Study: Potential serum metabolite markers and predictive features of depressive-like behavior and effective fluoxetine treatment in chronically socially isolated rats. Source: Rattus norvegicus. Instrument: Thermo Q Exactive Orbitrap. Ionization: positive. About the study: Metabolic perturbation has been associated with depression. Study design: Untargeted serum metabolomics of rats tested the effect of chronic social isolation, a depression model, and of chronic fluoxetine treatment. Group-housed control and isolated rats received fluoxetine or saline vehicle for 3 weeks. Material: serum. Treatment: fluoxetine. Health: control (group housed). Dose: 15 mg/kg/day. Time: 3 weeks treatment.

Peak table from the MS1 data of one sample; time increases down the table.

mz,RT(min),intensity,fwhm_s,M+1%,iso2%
442.795,10.69,1.7e5,13,-,-
616.662,10.69,1.3e5,13,-,-
380.878,10.69,1.1e5,13,-,-
168.949,10.69,1.1e5,13,-,-
610.718,10.69,9.2e4,17,-,-
127.050,10.69,7.4e4,13,-,-
83.081,10.69,5.6e4,23,-,-
82.052,10.69,5.0e4,23,-,-
247.094,10.69,4.7e4,17,-,-
96.057,10.69,3.0e4,17,-,-
125.071,10.69,2.8e4,17,-,-
144.048,10.74,6.6e5,20,-,-
157.097,10.80,1.4e6,13,-,-
122.071,10.80,1.4e6,23,7,-
247.128,10.80,6.5e5,13,-,-
166.086,10.80,3.0e5,62,-,-
140.995,10.80,2.0e5,13,-,-
66.034,10.80,1.3e5,35,-,-
162.101,10.85,1.1e6,23,-,-
162.136,10.85,7.5e5,19,-,-
442.170,10.85,7.2e5,26,-,-
426.216,10.85,3.4e5,13,-,-
245.149,10.85,1.4e5,26,-,-
142.086,10.85,1.1e5,26,-,-
142.123,10.85,7.1e4,26,-,-
103.039,10.90,1.4e6,13,-,-
102.091,10.90,1.4e6,19,5,-
144.065,10.90,4.3e5,23,-,-
60.081,10.90,3.8e5,16,-,-
85.028,10.90,2.6e5,16,-,-
247.140,10.96,1.5e6,10,-,-
162.133,10.96,8.9e5,16,-,-
134.081,10.96,4.9e5,16,-,-
60.080,10.96,2.7e5,16,-,-
100.111,10.96,1.8e5,19,-,-
380.255,11.01,1.1e5,23,-,-
83.067,11.01,9.4e4,43,-,-
126.091,11.01,6.8e4,23,-,-
104.107,11.06,1.4e6,56,6,-
158.117,11.06,1.4e6,13,-,-
144.982,11.06,1.2e6,19,-,-
182.985,11.06,9.4e5,23,-,-
88.076,11.06,6.6e5,19,-,-
61.040,11.06,6.2e5,94,-,-
146.980,11.06,5.4e5,29,-,-
60.056,11.06,4.9e5,13,-,-
90.091,11.06,4.6e5,56,-,-
72.081,11.06,4.6e5,13,-,-
125.015,11.06,3.0e5,32,-,-
166.042,11.06,2.8e5,45,-,-
138.995,11.06,2.8e5,23,-,-
94.052,11.06,2.8e5,458,-,-
197.000,11.06,2.5e5,19,-,-
102.128,11.06,1.6e5,98,-,-
61.028,11.06,1.2e5,29,-,-
497.342,11.06,1.1e5,26,-,-
88.112,11.06,9.4e4,29,-,-
133.061,11.06,8.2e4,26,-,-
85.067,11.06,7.8e4,19,-,-
120.065,11.12,6.9e5,16,-,-
119.089,11.12,6.8e5,16,-,-
130.159,11.12,6.1e5,52,-,-
138.055,11.12,3.9e5,13,-,-
108.068,11.12,3.2e5,65,-,-
67.042,11.12,3.2e5,42,-,-
171.149,11.12,2.6e5,26,-,-
140.068,11.17,8.5e5,13,-,-
86.060,11.17,3.1e5,19,-,-
64.019,11.22,5.8e5,13,-,-
90.972,11.22,5.1e5,10,-,-
352.897,11.22,2.4e5,45,-,-
64.009,11.22,2.1e5,26,-,-
106.039,11.28,1.3e6,39,-,-
104.992,11.28,1.3e6,42,-,-
65.013,11.28,1.3e6,36,-,-
105.046,11.28,1.2e6,36,-,-
656.396,11.28,7.2e5,10,-,-
158.971,11.28,4.6e5,42,-,-
158.955,11.28,2.5e5,36,-,-
91.058,11.33,1.3e6,13,-,-
775.914,11.33,1.2e6,16,-,-
94.062,11.33,1.1e6,13,-,-
881.878,11.33,9.3e5,13,-,-
724.384,11.33,7.9e5,16,-,-
102.055,11.33,7.5e5,13,-,-
175.045,11.33,7.0e5,10,-,-
158.959,11.33,6.3e5,32,-,-
90.973,11.33,5.2e5,29,-,-
131.081,11.33,4.7e5,13,-,-
671.402,11.33,4.3e5,13,-,-
90.981,11.33,3.5e5,29,-,-
125.076,11.33,3.5e5,23,-,-
205.056,11.33,3.0e5,13,-,-
226.929,11.33,2.6e5,29,-,-
90.971,11.33,2.5e5,39,-,-
826.863,11.33,2.2e5,13,-,-
132.987,11.33,2.0e5,23,-,-
314.019,11.33,1.9e5,13,-,-
158.974,11.33,1.8e5,29,-,-
160.034,11.33,1.7e5,23,-,-
64.023,11.33,1.2e5,32,-,-
90.974,11.39,1.1e6,29,-,-
241.154,11.39,1.0e6,13,-,-
636.879,11.39,9.9e5,32,-,-
64.013,11.39,7.5e5,16,-,-
532.894,11.39,5.5e5,32,-,-
82.026,11.39,5.3e5,36,-,-
216.922,11.39,3.6e5,45,-,-
146.019,11.39,3.6e5,39,-,-
176.066,11.39,2.1e5,26,-,-
488.872,11.39,2.1e5,42,-,-
785.868,11.39,2.0e5,36,-,-
93.203,11.39,2.0e5,20,-,-
107.727,11.39,2.0e5,32,-,-
105.053,11.39,2.0e5,32,-,-
105.051,11.39,2.0e5,32,-,-
202.990,11.39,2.0e5,45,-,-
556.859,11.39,1.7e5,42,-,-
162.050,11.39,1.5e5,39,-,-
90.986,11.39,1.4e5,36,-,-
124.724,11.39,1.4e5,32,-,-
284.909,11.39,1.4e5,45,-,-
73.733,11.39,1.3e5,39,-,-
141.720,11.39,1.3e5,32,-,-
526.932,11.39,1.1e5,32,-,-
83.021,11.39,9.9e4,16,-,-
114.066,11.44,1.4e6,52,-,-
355.046,11.44,9.1e5,13,-,-
137.051,11.44,7.8e5,19,-,-
287.059,11.44,6.7e5,13,-,-
771.351,11.44,6.6e5,36,-,-
144.102,11.44,6.2e5,10,-,-
635.376,11.44,6.1e5,29,-,-
873.332,11.44,5.3e5,26,-,-
601.383,11.44,4.1e5,23,-,-
649.894,11.44,2.9e5,32,-,-
573.896,11.44,2.2e5,23,-,-
710.371,11.44,2.0e5,36,-,-
594.918,11.44,1.8e5,32,-,-
105.030,11.44,1.7e5,39,-,-
458.945,11.44,1.4e5,39,-,-
226.987,11.44,1.4e5,39,-,-
122.057,11.44,1.2e5,39,-,-
85.648,11.44,1.2e5,32,-,-
268.961,11.44,1.1e5,39,-,-
90.967,11.44,1.1e5,39,-,-
539.903,11.44,1.1e5,20,-,-
133.006,11.50,1.0e6,42,18,-
743.863,11.50,6.0e5,32,-,-
294.932,11.50,5.5e5,36,-,-
675.876,11.50,4.6e5,32,-,-
430.882,11.50,4.6e5,32,-,-
226.933,11.50,2.9e5,36,-,-
567.389,11.50,2.7e5,26,-,-
812.352,11.50,2.6e5,26,-,-
498.939,11.50,2.5e5,32,-,-
131.998,11.50,2.5e5,36,-,-
566.934,11.50,2.0e5,19,-,-
880.340,11.50,1.6e5,19,-,-
744.365,11.50,1.6e5,36,-,-
390.956,11.50,1.4e5,36,-,-
226.924,11.50,1.2e5,16,-,-
432.917,11.55,1.3e6,39,-,-
805.345,11.55,9.8e5,29,52,-
845.845,11.55,7.6e5,26,-,-
811.850,11.55,7.6e5,32,-,-
737.357,11.55,7.0e5,32,-,-
704.867,11.55,6.8e5,32,-,-
777.857,11.55,6.8e5,32,-,-
669.371,11.55,6.3e5,26,52,-
709.870,11.55,6.3e5,32,-,-
90.980,11.55,5.9e5,26,-,-
641.882,11.55,5.2e5,32,-,-
778.358,11.55,3.0e5,23,-,-
678.900,11.55,2.6e5,39,-,-
610.913,11.55,2.3e5,42,-,-
846.345,11.55,2.1e5,32,-,-
218.920,11.55,1.8e5,45,-,-
105.055,11.55,1.2e5,32,-,-
365.934,11.55,1.2e5,32,-,-
64.007,11.55,1.2e5,29,-,-
464.908,11.55,9.5e4,16,-,-
270.977,11.60,1.4e6,45,6,-
784.865,11.60,1.4e6,32,-,-
110.027,11.60,1.1e6,10,-,-
70.541,11.60,8.8e5,23,-,-
852.852,11.60,7.7e5,36,-,-
703.364,11.60,6.7e5,32,-,-
839.338,11.60,6.0e5,26,-,-
78.095,11.60,5.5e5,29,-,-
406.952,11.60,4.8e5,42,-,-
879.838,11.60,4.1e5,32,-,-
542.927,11.60,4.0e5,32,-,-
166.084,11.60,3.7e5,36,-,-
85.649,11.60,3.1e5,32,-,-
338.964,11.60,3.1e5,45,-,-
294.925,11.60,2.7e5,29,-,-
746.887,11.60,1.8e5,39,-,-
180.099,11.60,1.7e5,23,-,-
105.071,11.60,1.5e5,32,-,-
637.883,11.60,1.3e5,19,-,-
250.177,11.60,1.3e5,16,-,-
818.858,11.60,1.2e5,16,-,-
624.846,11.60,1.2e5,19,-,-
160.076,11.60,7.3e4,16,-,-
89.426,11.60,7.2e4,26,-,-
474.939,11.66,4.6e5,45,-,-
83.058,11.66,4.4e5,29,-,-
173.078,11.66,3.9e5,125,-,-
518.321,11.66,2.5e5,19,-,-
93.203,11.66,2.1e5,16,-,-
662.905,11.66,1.8e5,39,-,-
124.039,11.66,1.1e5,26,-,-
446.933,11.66,1.1e5,32,-,-
299.182,11.66,1.0e5,42,-,-
378.946,11.66,8.3e4,16,-,-
757.904,11.71,1.5e6,10,-,-
260.011,11.71,9.6e5,10,-,-
798.875,11.71,1.8e5,19,-,-
730.890,11.71,1.0e5,23,-,-
64.018,11.77,1.1e6,29,-,-
309.004,11.77,9.2e5,13,-,-
231.170,11.77,7.8e5,13,-,-
64.018,11.77,7.0e5,20,-,-
219.097,11.77,4.3e5,10,-,-
83.057,11.77,3.9e5,42,-,-
365.105,11.77,3.1e5,13,-,-
105.047,11.82,5.1e5,49,-,-
420.884,11.82,1.8e5,45,-,-
874.950,11.87,6.5e5,13,69,-
221.110,11.87,6.2e5,307,-,-
885.941,11.87,5.8e5,13,90,-
863.958,11.87,5.0e5,13,90,-
217.104,11.87,4.1e5,39,-,-
852.967,11.87,3.5e5,10,80,-
304.894,11.87,1.6e5,26,-,-
239.013,11.87,1.0e5,26,-,-
316.984,11.87,7.8e4,23,-,-
215.125,11.87,7.6e4,33,-,-
240.079,11.87,5.9e4,46,-,-
274.059,11.93,9.4e5,13,-,-
213.084,11.93,6.5e5,10,-,-
186.106,11.93,6.4e5,13,-,-
191.102,11.93,6.2e5,10,-,-
235.066,11.93,6.0e5,16,-,-
83.080,11.93,6.6e4,19,-,-
284.331,11.93,6.4e4,36,-,-
83.051,11.93,6.2e4,16,-,-
83.040,11.93,5.5e4,32,-,-
147.070,11.98,1.2e6,10,-,-
192.037,11.98,7.9e5,13,-,-
255.977,11.98,7.9e5,13,-,-
107.060,11.98,8.8e4,16,-,-
144.081,11.98,7.5e4,26,-,-
152.032,12.04,1.5e6,10,-,-
117.066,12.04,1.3e6,13,-,-
79.043,12.04,9.5e5,10,-,-
102.055,12.04,7.9e5,19,-,-
207.014,12.04,2.6e5,13,-,-
125.071,12.04,2.2e5,13,-,-
80.049,12.04,1.6e5,19,-,-
268.982,12.04,8.6e4,10,-,-
178.071,12.04,7.6e4,23,-,-
104.107,12.09,8.0e5,45,-,-
167.056,12.09,5.4e5,10,-,-
113.107,12.09,3.4e5,19,-,-
190.031,12.09,2.0e5,13,-,-
61.040,12.14,6.2e5,29,-,-
146.081,12.14,4.5e5,62,-,-
218.001,12.14,2.5e5,10,-,-
345.075,12.14,2.3e5,10,-,-
285.988,12.14,2.1e5,13,-,-
318.064,12.14,1.5e5,10,-,-
546.352,12.14,9.6e4,23,-,-
124.089,12.14,8.5e4,32,-,-
110.027,12.14,8.1e4,40,-,-
83.052,12.14,7.5e4,46,-,-
160.097,12.14,4.6e4,19,-,-
342.336,12.14,3.4e4,63,-,-
159.121,12.14,3.3e4,69,-,-
132.077,12.20,1.3e6,13,-,-
173.092,12.20,1.2e6,10,-,-
74.060,12.20,6.5e5,42,6,-
74.024,12.20,5.6e5,13,-,-
60.056,12.20,4.2e5,16,-,-
304.049,12.20,3.9e5,10,-,-
277.038,12.20,3.6e5,13,-,-
134.058,12.20,3.1e5,10,-,-
203.102,12.20,3.0e5,13,-,-
157.061,12.20,2.9e5,10,-,-
496.339,12.20,2.8e5,129,-,-
70.029,12.20,2.6e5,10,-,-
107.047,12.20,2.5e5,10,-,-
154.021,12.20,2.5e5,10,-,-
79.990,12.20,1.3e5,72,-,-
544.339,12.20,1.2e5,26,-,-
138.055,12.20,1.2e5,19,-,-
189.087,12.20,1.1e5,10,-,-
520.339,12.20,1.1e5,122,-,-
542.320,12.20,6.8e4,19,-,-
782.567,12.20,6.4e4,76,-,-
240.106,12.20,6.4e4,238,-,-
380.255,12.20,6.1e4,106,-,-
525.373,12.20,4.5e4,19,-,-
156.072,12.20,4.3e4,56,-,-
201.123,12.20,3.3e4,19,-,-
75.055,12.20,3.2e4,20,-,-
150.076,12.25,6.3e5,13,-,-
106.053,12.25,1.5e5,16,-,-
336.191,12.25,7.6e4,13,-,-
274.090,12.25,4.4e4,13,-,-
896.484,12.31,6.2e5,13,100,-
249.108,12.31,4.4e5,10,-,-
234.097,12.31,9.8e4,23,-,-
252.107,12.31,7.8e4,26,-,-
251.100,12.31,5.7e4,33,-,-
134.045,12.36,1.4e6,13,-,-
144.982,12.36,9.1e5,33,-,-
139.055,12.36,7.3e5,13,-,-
158.117,12.36,3.1e5,92,-,-
178.008,12.36,2.0e5,13,-,-
199.990,12.36,8.0e4,13,-,-
156.042,12.36,4.6e4,66,-,-
362.926,12.42,3.6e4,13,-,-
118.082,12.42,3.0e4,43,-,-
353.092,12.42,3.0e4,17,-,-
222.149,12.42,2.0e4,13,-,-
294.938,12.47,3.2e4,17,-,-
92.037,12.47,2.4e4,30,-,-
61.040,12.53,6.4e5,17,-,-
164.092,12.53,2.7e5,13,-,-
310.113,12.53,9.6e4,27,-,-
375.202,12.53,6.9e4,13,-,-
266.123,12.53,5.8e4,13,-,-
216.923,12.53,3.2e4,17,-,-
393.297,12.53,2.8e4,20,-,-
151.035,12.53,2.4e4,30,-,-
82.945,12.53,1.9e4,13,-,-
229.118,12.58,1.3e6,36,10,-
60.056,12.58,4.7e5,30,-,-
309.129,12.58,3.6e5,30,15,-
212.100,12.58,2.3e5,13,-,-
860.470,12.58,1.2e5,20,46,-
124.100,12.58,1.1e5,155,-,-
406.133,12.58,9.7e4,20,-,-
331.111,12.58,7.1e4,46,-,-
291.118,12.58,4.2e4,40,-,-
273.108,12.58,2.2e4,27,-,-
130.050,12.64,8.5e5,16,-,-
227.063,12.64,5.4e5,13,-,-
188.055,12.64,4.6e5,10,-,-
249.045,12.64,3.9e5,20,-,-
129.102,12.64,3.1e5,23,-,-
402.126,12.64,2.9e5,20,20,-
113.107,12.64,2.5e5,20,-,-
150.058,12.64,1.6e5,343,-,-
81.047,12.64,4.0e4,83,-,-
238.110,12.64,3.7e4,63,-,-
83.057,12.69,5.6e5,13,-,-
74.060,12.69,4.7e5,26,-,-
104.070,12.69,3.8e5,239,-,-
166.086,12.69,3.1e5,261,-,-
302.207,12.69,1.6e5,36,15,-
83.056,12.69,1.6e5,13,-,-
124.089,12.69,1.1e5,30,-,-
83.052,12.69,9.6e4,50,-,-
83.054,12.69,8.5e4,26,-,-
145.105,12.69,5.4e4,79,-,-
236.083,12.69,3.3e4,133,-,-
111.044,12.69,2.2e4,63,-,-
373.180,12.75,1.3e6,13,-,-
115.086,12.75,1.3e6,13,-,-
214.058,12.75,1.3e6,13,-,-
177.100,12.75,1.2e6,13,-,-
114.055,12.75,1.0e6,13,-,-
220.066,12.75,9.9e5,16,6,-
200.103,12.75,9.0e5,13,-,-
84.081,12.75,6.2e5,36,-,-
141.066,12.75,5.6e5,13,-,-
133.097,12.75,5.1e5,13,-,-
160.074,12.75,4.7e5,20,-,-
395.162,12.75,3.2e5,13,-,-
199.082,12.75,3.0e5,13,-,-
181.058,12.75,2.7e5,13,-,-
271.048,12.75,2.5e5,13,-,-
153.063,12.75,2.4e5,13,-,-
130.097,12.75,2.2e5,13,-,-
758.568,12.75,1.1e5,126,-,-
138.055,12.75,9.3e4,80,-,-
497.342,12.75,8.8e4,50,-,-
131.081,12.75,8.7e4,20,-,-
129.105,12.75,6.6e4,46,-,-
522.355,12.75,5.2e4,100,-,-
298.009,12.75,5.1e4,13,-,-
155.081,12.75,4.2e4,40,-,-
222.085,12.75,4.0e4,36,-,-
156.077,12.75,3.9e4,46,-,-
288.191,12.75,3.6e4,23,-,-
521.342,12.75,3.5e4,69,-,-
784.580,12.75,3.5e4,103,-,-
